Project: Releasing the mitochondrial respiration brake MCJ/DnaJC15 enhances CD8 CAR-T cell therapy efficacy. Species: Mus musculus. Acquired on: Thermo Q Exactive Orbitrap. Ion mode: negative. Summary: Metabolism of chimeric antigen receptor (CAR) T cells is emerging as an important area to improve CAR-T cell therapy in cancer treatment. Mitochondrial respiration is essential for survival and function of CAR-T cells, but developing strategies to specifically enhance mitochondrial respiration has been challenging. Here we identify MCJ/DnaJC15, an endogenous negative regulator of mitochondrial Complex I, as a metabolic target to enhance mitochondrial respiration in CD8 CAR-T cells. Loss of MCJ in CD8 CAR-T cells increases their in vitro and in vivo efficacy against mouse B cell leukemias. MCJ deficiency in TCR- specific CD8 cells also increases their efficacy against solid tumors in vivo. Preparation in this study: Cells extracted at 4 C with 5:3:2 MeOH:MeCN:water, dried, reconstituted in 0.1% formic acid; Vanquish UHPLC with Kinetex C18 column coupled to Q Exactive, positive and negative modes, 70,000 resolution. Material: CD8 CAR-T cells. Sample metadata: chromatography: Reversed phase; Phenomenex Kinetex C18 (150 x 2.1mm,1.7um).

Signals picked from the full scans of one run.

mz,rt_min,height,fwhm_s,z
100.507,3.77,7.9e4,2,-
752.435,3.77,7.8e4,4,-
642.363,3.77,7.7e4,3,-
866.539,3.77,7.5e4,1,-
279.233,3.77,6.7e4,5,-
565.363,3.77,3.2e5,5,-
173.082,3.77,2.4e5,4,-
708.410,3.77,2.4e5,6,1
508.341,3.77,2.1e5,5,-
842.592,3.77,1.7e5,2,1
476.278,3.77,1.3e5,5,-
965.580,3.77,7.4e4,1,-
750.420,3.77,6.6e4,5,-
301.166,3.77,6.3e4,3,-
726.419,3.77,6.2e4,4,-
187.098,3.78,4.3e5,4,-
694.430,3.78,2.4e5,4,-
540.331,3.78,1.8e5,5,1
746.425,3.78,1.2e5,6,-
540.367,3.78,8.3e4,4,-
566.382,3.78,5.8e4,3,-
75.009,3.78,1.7e5,6,-
656.378,3.78,1.5e5,5,-
732.446,3.78,9.3e4,6,-
164.083,3.78,6.5e4,2,-
291.157,3.78,6.4e4,2,-
780.430,3.78,5.9e4,6,-
112.986,3.78,6.1e5,2,-
145.051,3.78,3.3e5,3,-
203.092,3.78,2.5e5,2,-
100.934,3.78,2.3e5,3,-
219.087,3.78,2.1e5,4,-
201.113,3.78,1.4e5,2,-
119.035,3.78,1.2e5,12,-
171.103,3.79,3.2e5,2,-
122.072,3.79,2.2e5,3,-
315.181,3.79,1.2e5,4,-
173.118,3.79,1.0e5,6,-
156.991,3.79,9.3e4,2,-
187.134,3.79,8.6e4,2,-
215.129,3.79,7.9e4,2,-
199.098,3.79,6.9e4,1,-
261.134,3.79,6.0e4,3,-
219.124,3.79,6.0e4,3,-
160.936,3.79,1.4e5,4,-
185.118,3.79,1.2e5,7,-
228.125,3.79,1.1e5,3,-
684.373,3.79,6.2e4,5,-
233.103,3.79,5.9e4,1,-
238.892,3.80,3.8e5,2,-
277.145,3.80,1.9e5,1,-
698.389,3.80,7.1e4,5,-
735.429,3.80,6.7e4,5,-
199.134,3.80,6.6e4,2,-
584.384,3.80,5.6e5,6,-
135.895,3.80,5.3e5,4,-
132.900,3.80,2.7e5,2,-
694.394,3.80,2.5e5,6,1
758.462,3.80,2.0e5,5,-
398.328,3.80,1.8e5,7,-
670.394,3.80,1.0e5,5,-
225.099,3.80,1.0e5,2,-
229.145,3.80,9.8e4,2,-
732.409,3.80,9.8e4,6,-
265.148,3.80,9.1e4,3,-
138.971,3.80,8.7e4,2,-
144.103,3.80,8.6e4,4,-
704.379,3.80,8.3e4,4,-
766.415,3.80,7.7e4,4,-
88.040,3.80,7.6e4,4,-
524.278,3.81,3.9e5,4,1
662.368,3.81,2.9e5,1,1
158.925,3.81,2.7e5,2,-
103.004,3.81,2.7e5,3,-
636.351,3.81,2.7e5,3,1
554.347,3.81,2.5e5,6,-
706.394,3.81,2.4e5,3,1
161.046,3.81,2.2e5,20,-
714.381,3.81,2.0e5,1,2
213.150,3.81,1.7e5,1,-
648.352,3.81,1.7e5,2,1
692.378,3.81,1.5e5,5,-
608.322,3.81,1.4e5,3,-
205.072,3.81,1.4e5,4,-
722.389,3.81,1.1e5,3,-
724.405,3.81,1.0e5,5,-
143.108,3.81,1.0e5,2,-
710.389,3.81,9.6e4,4,-
116.072,3.81,9.1e4,3,-
566.366,3.81,9.1e4,4,-
734.389,3.81,9.1e4,3,-
189.040,3.81,8.9e4,5,-
869.538,3.81,8.2e4,4,-
680.342,3.81,8.2e4,2,-
778.416,3.81,7.9e4,3,-
752.399,3.81,7.0e4,3,-
764.399,3.81,7.0e4,3,-
690.363,3.81,5.9e4,3,-
624.316,3.81,2.4e5,2,1
459.352,3.81,2.3e5,6,-
620.323,3.81,2.1e5,2,1
666.362,3.81,1.7e5,3,1
736.405,3.81,1.5e5,2,1
874.510,3.81,1.4e5,4,1
718.394,3.81,1.4e5,3,1
318.858,3.81,1.4e5,3,-
638.332,3.81,1.3e5,2,-
688.383,3.81,1.2e5,2,-
678.363,3.81,9.1e4,5,-
580.326,3.81,8.7e4,5,-
203.056,3.81,8.1e4,5,-
720.373,3.81,8.0e4,4,-
98.956,3.81,7.5e4,2,-
694.358,3.81,7.3e4,1,-
764.436,3.81,7.2e4,5,-
763.423,3.81,6.1e4,3,-
738.384,3.81,5.8e4,1,-
610.337,3.81,5.6e4,1,-
650.367,3.82,5.0e5,2,1
682.394,3.82,3.0e5,2,1
157.123,3.82,2.8e5,4,-
680.378,3.82,2.2e5,3,1
130.087,3.82,1.9e5,3,-
622.337,3.82,1.6e5,3,1
692.415,3.82,1.2e5,4,1
721.414,3.82,1.1e5,4,-
606.341,3.82,1.0e5,4,-
188.093,3.82,8.4e4,5,-
301.238,3.82,8.2e4,5,-
708.374,3.82,8.1e4,2,-
634.336,3.82,7.5e4,3,-
876.524,3.82,6.3e4,6,-
662.404,3.82,6.2e4,6,-
747.429,3.82,6.2e4,2,-
760.404,3.82,6.0e4,3,-
241.181,3.82,6.0e4,1,-
444.333,3.82,4.8e5,5,1
636.389,3.82,4.7e5,4,1
257.176,3.82,2.7e5,2,-
692.451,3.82,2.4e5,5,1
622.373,3.82,2.3e5,6,1
668.379,3.82,1.9e5,3,1
351.231,3.82,1.5e5,1,-
676.383,3.82,1.5e5,4,-
552.295,3.82,1.0e5,2,-
710.425,3.82,9.9e4,6,1
648.388,3.82,8.6e4,5,-
760.441,3.82,8.0e4,7,-
536.300,3.82,7.8e4,8,-
652.348,3.82,7.2e4,5,-
518.289,3.82,7.2e4,5,-
175.025,3.82,6.2e4,4,-
844.534,3.82,2.3e5,6,1
164.072,3.82,1.3e5,3,-
706.431,3.82,1.1e5,4,-
123.902,3.82,9.2e4,7,-
858.514,3.82,7.3e4,5,-
199.897,3.82,6.3e4,3,-
354.338,3.82,6.3e4,4,-
690.399,3.83,2.3e5,6,1
171.139,3.83,2.1e5,2,-
147.030,3.83,1.3e5,7,-
566.310,3.83,1.3e5,2,-
868.535,3.83,1.2e5,5,-
696.410,3.83,1.1e5,6,-
402.995,3.83,9.1e4,7,-
640.348,3.83,6.5e4,4,-
133.014,3.83,3.5e5,7,-
88.988,3.83,3.3e5,6,-
758.426,3.83,1.0e5,6,1
158.993,3.83,9.8e4,2,-
687.407,3.83,7.1e4,10,-
118.925,3.83,6.6e4,5,-
102.976,3.83,6.4e4,3,-
414.359,3.83,5.6e4,5,-
592.362,3.83,5.4e4,5,-
271.228,3.84,1.8e5,2,-
482.961,3.84,1.4e5,9,-
318.885,3.84,1.0e5,3,-
702.399,3.84,9.6e4,9,-
196.976,3.84,7.6e4,6,-
320.881,3.84,6.9e4,3,-
578.310,3.84,6.4e4,3,-
200.893,3.84,4.2e5,4,-
198.897,3.84,3.6e5,4,-
238.912,3.84,2.5e5,3,-
277.874,3.84,2.2e5,3,-
278.870,3.84,1.9e5,3,1
176.949,3.84,1.8e5,3,-
180.940,3.84,1.6e5,3,-
236.916,3.84,1.5e5,2,-
240.908,3.84,1.1e5,4,-
269.212,3.84,1.1e5,5,-
654.363,3.84,1.0e5,6,1
720.447,3.84,9.4e4,2,-
67.595,3.84,9.4e4,2,-
356.847,3.84,8.6e4,3,-
185.155,3.84,7.9e4,4,-
354.852,3.84,7.8e4,4,-
672.388,3.84,6.4e4,9,-
